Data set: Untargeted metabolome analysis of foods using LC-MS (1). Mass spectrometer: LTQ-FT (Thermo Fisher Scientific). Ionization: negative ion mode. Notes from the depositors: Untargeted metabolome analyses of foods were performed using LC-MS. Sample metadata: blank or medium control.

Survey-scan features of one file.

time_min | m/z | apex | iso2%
65.94 | 403.252 | 7.2e2 | -
66.00 | 613.818 | 1.8e3 | -
66.00 | 333.210 | 8.4e2 | -
66.00 | 1104.869 | 8.0e2 | -
66.05 | 1381.029 | 1.2e3 | -
66.05 | 371.226 | 1.1e3 | -
66.05 | 339.200 | 7.7e2 | -
66.11 | 344.979 | 9.6e2 | -
66.11 | 339.236 | 5.7e2 | -
66.16 | 325.184 | 9.1e2 | -
66.28 | 394.595 | 1.2e3 | -
66.33 | 552.429 | 1.5e3 | -
66.33 | 276.172 | 9.2e2 | -
66.39 | 460.358 | 8.4e2 | -
66.39 | 502.209 | 6.9e2 | -
66.39 | 313.238 | 5.4e2 | -
66.44 | 289.184 | 1.7e3 | -
66.44 | 421.263 | 1.2e3 | -
66.44 | 1348.939 | 8.6e2 | -
66.44 | 423.224 | 5.5e2 | -
66.50 | 325.184 | 8.4e2 | -
66.50 | 519.715 | 6.3e2 | -
66.55 | 257.158 | 1.4e3 | -
66.61 | 333.210 | 1.9e3 | -
66.61 | 690.547 | 1.9e3 | -
66.61 | 424.954 | 1.0e3 | -
66.61 | 460.366 | 7.6e2 | -
66.66 | 1104.829 | 7.7e2 | -
66.66 | 405.268 | 5.5e2 | -
66.72 | 789.171 | 1.4e3 | -
66.72 | 920.693 | 7.6e2 | -
66.77 | 690.515 | 1.9e3 | -
66.77 | 613.795 | 1.8e3 | -
66.77 | 325.184 | 1.2e3 | -
66.77 | 299.186 | 8.7e2 | -
66.77 | 394.585 | 8.2e2 | -
66.77 | 460.349 | 7.1e2 | -
66.77 | 243.160 | 7.0e2 | -
66.77 | 502.199 | 5.6e2 | -
66.77 | 357.210 | 5.2e2 | -
